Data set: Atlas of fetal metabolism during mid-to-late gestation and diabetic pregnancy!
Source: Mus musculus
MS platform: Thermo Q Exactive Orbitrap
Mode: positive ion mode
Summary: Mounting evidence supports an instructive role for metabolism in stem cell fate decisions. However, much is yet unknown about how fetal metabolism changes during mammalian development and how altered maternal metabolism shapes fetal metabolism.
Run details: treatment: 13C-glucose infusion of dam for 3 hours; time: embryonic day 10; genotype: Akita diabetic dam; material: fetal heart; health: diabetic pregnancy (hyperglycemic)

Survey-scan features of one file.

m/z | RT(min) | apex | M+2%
230.1743 | 15.72 | 5.2e3 | -
123.0403 | 15.78 | 6.4e4 | -
212.1257 | 15.78 | 6.4e4 | -
120.1019 | 15.78 | 1.4e4 | -
331.9434 | 15.78 | 5.8e3 | -
97.9916 | 15.84 | 2.7e4 | -
166.0641 | 15.84 | 1.8e4 | -
201.9724 | 15.84 | 1.8e4 | -
180.0862 | 15.84 | 6.7e3 | -
198.9429 | 15.84 | 5.9e3 | -
242.9066 | 15.84 | 5.4e3 | -
141.0506 | 15.95 | 2.9e4 | -
212.0537 | 15.95 | 2.4e4 | -
239.9317 | 15.95 | 1.9e4 | -
220.9246 | 15.95 | 1.3e4 | -
125.0378 | 15.95 | 9.6e3 | -
124.0406 | 15.95 | 7.5e3 | -
374.9022 | 15.95 | 4.9e3 | -
193.0945 | 16.06 | 3.8e4 | -
354.0225 | 16.06 | 7.9e3 | -
423.1818 | 16.06 | 6.5e3 | -
144.0427 | 16.06 | 6.0e3 | -
204.1593 | 16.06 | 5.2e3 | -
212.1763 | 16.12 | 4.7e4 | -
227.1382 | 16.12 | 5.1e3 | -
274.9929 | 16.18 | 1.1e4 | -
198.9051 | 16.18 | 7.1e3 | -
369.9993 | 16.18 | 6.2e3 | -
137.0807 | 16.18 | 5.7e3 | -
157.1221 | 16.23 | 1.3e4 | -
275.9484 | 16.23 | 6.5e3 | -
212.0631 | 16.29 | 6.2e4 | -
212.1203 | 16.29 | 9.7e3 | -
212.1384 | 16.35 | 2.1e4 | -
124.0411 | 16.35 | 7.5e3 | -
118.0819 | 16.35 | 5.1e3 | -
250.0502 | 16.40 | 4.6e4 | -
274.0562 | 16.40 | 1.8e4 | -
258.1190 | 16.46 | 6.2e4 | 8
180.0441 | 16.46 | 3.8e4 | -
291.0678 | 16.46 | 2.0e4 | -
212.1162 | 16.46 | 1.4e4 | -
157.0282 | 16.46 | 1.2e4 | -
271.0896 | 16.46 | 8.3e3 | -
221.9710 | 16.46 | 8.0e3 | -
304.9359 | 16.46 | 7.5e3 | -
179.0102 | 16.46 | 7.2e3 | -
165.0702 | 16.46 | 6.8e3 | -
159.1013 | 16.46 | 6.4e3 | -
277.9664 | 16.46 | 6.2e3 | -
102.0664 | 16.46 | 5.5e3 | -
232.1902 | 16.46 | 5.2e3 | -
118.0906 | 16.46 | 5.2e3 | -
216.0475 | 16.46 | 5.0e3 | -
212.0108 | 16.52 | 4.1e4 | -
297.9593 | 16.52 | 1.5e4 | -
197.0084 | 16.52 | 1.0e4 | -
377.9249 | 16.52 | 6.6e3 | -
171.0879 | 16.52 | 5.9e3 | -
197.0165 | 16.57 | 4.5e4 | -
175.9896 | 16.57 | 1.2e4 | -
209.0688 | 16.57 | 1.1e4 | -
251.9774 | 16.57 | 8.1e3 | -
300.9225 | 16.57 | 6.4e3 | -
213.1230 | 16.57 | 5.7e3 | -
199.9798 | 16.57 | 5.1e3 | -
391.9811 | 16.57 | 5.0e3 | -
122.0063 | 16.63 | 3.0e4 | -
354.0347 | 16.63 | 2.1e4 | -
294.0552 | 16.63 | 9.0e3 | -
156.0024 | 16.63 | 6.8e3 | -
376.8909 | 16.63 | 6.0e3 | -
206.1388 | 16.63 | 4.9e3 | -
275.0902 | 16.69 | 1.9e4 | -
253.9663 | 16.69 | 1.0e4 | -
212.1268 | 16.74 | 7.4e4 | -
198.0006 | 16.74 | 2.2e4 | -
173.0166 | 16.74 | 9.7e3 | -
260.9969 | 16.74 | 9.6e3 | -
120.0236 | 16.74 | 8.9e3 | -
125.0960 | 16.74 | 5.7e3 | -
376.0039 | 16.74 | 5.7e3 | -
298.9141 | 16.74 | 5.4e3 | -
212.1353 | 16.80 | 1.7e4 | -
199.9896 | 16.80 | 1.5e4 | -
239.9635 | 16.80 | 6.6e3 | -
128.0817 | 16.80 | 5.2e3 | -
274.9431 | 16.86 | 6.5e3 | -
212.0597 | 16.91 | 7.1e4 | -
273.9591 | 16.91 | 2.2e4 | -
212.0745 | 16.91 | 1.4e4 | -
174.0007 | 16.91 | 1.1e4 | -
180.0025 | 16.91 | 8.4e3 | -
300.1937 | 16.91 | 6.1e3 | -
351.9361 | 16.91 | 6.0e3 | -
219.9705 | 16.91 | 5.9e3 | -
220.1323 | 16.91 | 5.1e3 | -
212.1311 | 16.97 | 5.2e4 | -
247.9821 | 16.97 | 9.5e3 | -
162.0702 | 16.97 | 7.3e3 | -
245.0194 | 16.97 | 7.3e3 | -
102.0132 | 16.97 | 6.1e3 | -
212.0115 | 17.03 | 2.5e4 | -
199.9955 | 17.03 | 1.7e4 | -
250.9936 | 17.03 | 1.0e4 | -
140.0210 | 17.03 | 5.6e3 | -
139.0751 | 17.03 | 5.3e3 | -
212.0507 | 17.09 | 2.1e4 | -
215.9730 | 17.09 | 1.9e4 | -
290.0337 | 17.09 | 1.5e4 | -
231.1160 | 17.09 | 1.3e4 | -
203.9932 | 17.09 | 5.4e3 | -
118.0906 | 17.09 | 5.0e3 | -
143.0393 | 17.14 | 1.1e5 | -
137.9836 | 17.14 | 4.3e4 | -
212.0143 | 17.14 | 2.7e4 | -
281.2659 | 17.14 | 1.1e4 | -
178.9683 | 17.14 | 1.1e4 | -
162.0450 | 17.14 | 5.3e3 | -
119.0396 | 17.20 | 6.7e4 | -
195.9824 | 17.20 | 2.4e4 | -
340.9145 | 17.20 | 1.0e4 | -
374.9023 | 17.20 | 5.3e3 | -
222.9458 | 17.20 | 5.1e3 | -
166.0459 | 17.26 | 2.8e4 | -
212.0537 | 17.26 | 1.7e4 | -
212.1791 | 17.26 | 1.7e4 | -
212.1375 | 17.26 | 1.6e4 | -
96.9576 | 17.26 | 1.2e4 | -
149.0595 | 17.26 | 7.0e3 | -
261.9452 | 17.26 | 5.8e3 | -
445.1636 | 17.26 | 5.7e3 | -
118.0907 | 17.26 | 5.3e3 | -
208.1543 | 17.26 | 5.1e3 | -
219.9824 | 17.31 | 3.2e4 | -
220.9367 | 17.31 | 1.2e4 | -
180.9037 | 17.31 | 1.1e4 | -
356.0049 | 17.31 | 1.1e4 | -
198.9613 | 17.31 | 1.0e4 | -
145.0186 | 17.31 | 8.6e3 | -
340.0278 | 17.31 | 6.8e3 | -
120.9722 | 17.37 | 3.8e4 | -
218.9480 | 17.37 | 2.4e4 | -
163.0325 | 17.37 | 1.6e4 | -
296.9253 | 17.37 | 1.4e4 | -
212.1210 | 17.37 | 9.8e3 | -
362.8968 | 17.37 | 8.2e3 | -
163.0291 | 17.37 | 7.8e3 | -
218.8949 | 17.37 | 7.6e3 | -
406.8862 | 17.37 | 7.2e3 | -
306.9276 | 17.37 | 7.1e3 | -
196.9665 | 17.37 | 7.0e3 | -
214.9387 | 17.37 | 6.8e3 | -
142.9478 | 17.43 | 1.3e5 | -
162.9287 | 17.43 | 3.7e4 | -
203.9554 | 17.43 | 3.5e4 | -
142.0053 | 17.43 | 2.4e4 | -
222.9203 | 17.43 | 2.1e4 | -
136.9496 | 17.43 | 1.9e4 | -
244.9019 | 17.43 | 1.4e4 | -
238.8981 | 17.43 | 1.3e4 | -
262.9377 | 17.43 | 1.0e4 | -
376.0166 | 17.43 | 1.0e4 | -
215.0758 | 17.43 | 9.7e3 | -
260.8794 | 17.43 | 9.3e3 | -
126.0525 | 17.43 | 8.5e3 | -
140.9969 | 17.43 | 6.7e3 | -
281.9446 | 17.43 | 6.3e3 | -
260.9112 | 17.43 | 6.3e3 | -
200.9504 | 17.43 | 5.9e3 | -
392.2864 | 17.43 | 5.2e3 | -
278.9272 | 17.43 | 5.1e3 | -
164.9297 | 17.48 | 1.1e5 | -
202.9213 | 17.48 | 8.1e4 | -
186.9437 | 17.48 | 7.8e4 | 16
140.9712 | 17.48 | 6.3e4 | -
212.0630 | 17.48 | 4.9e4 | -
144.9272 | 17.48 | 4.5e4 | -
228.9504 | 17.48 | 2.1e4 | -
184.9609 | 17.48 | 1.6e4 | -
212.0748 | 17.48 | 1.5e4 | -
280.9105 | 17.48 | 1.2e4 | -
264.9330 | 17.48 | 9.4e3 | -
328.9094 | 17.48 | 9.3e3 | -
328.8836 | 17.48 | 8.0e3 | -
284.9194 | 17.48 | 7.7e3 | -
284.8879 | 17.48 | 7.5e3 | -
188.0267 | 17.48 | 7.5e3 | -
121.0188 | 17.48 | 6.2e3 | -
226.9359 | 17.54 | 6.2e4 | -
484.8940 | 17.54 | 5.2e4 | -
186.9115 | 17.54 | 5.1e4 | -
268.8926 | 17.54 | 5.0e4 | -
292.9073 | 17.54 | 4.7e4 | -
206.9430 | 17.54 | 4.3e4 | -
180.9636 | 17.54 | 3.6e4 | -
204.9223 | 17.54 | 2.3e4 | -
424.0223 | 17.54 | 1.2e4 | -
248.9114 | 17.54 | 1.1e4 | -
228.9334 | 17.54 | 9.1e3 | -
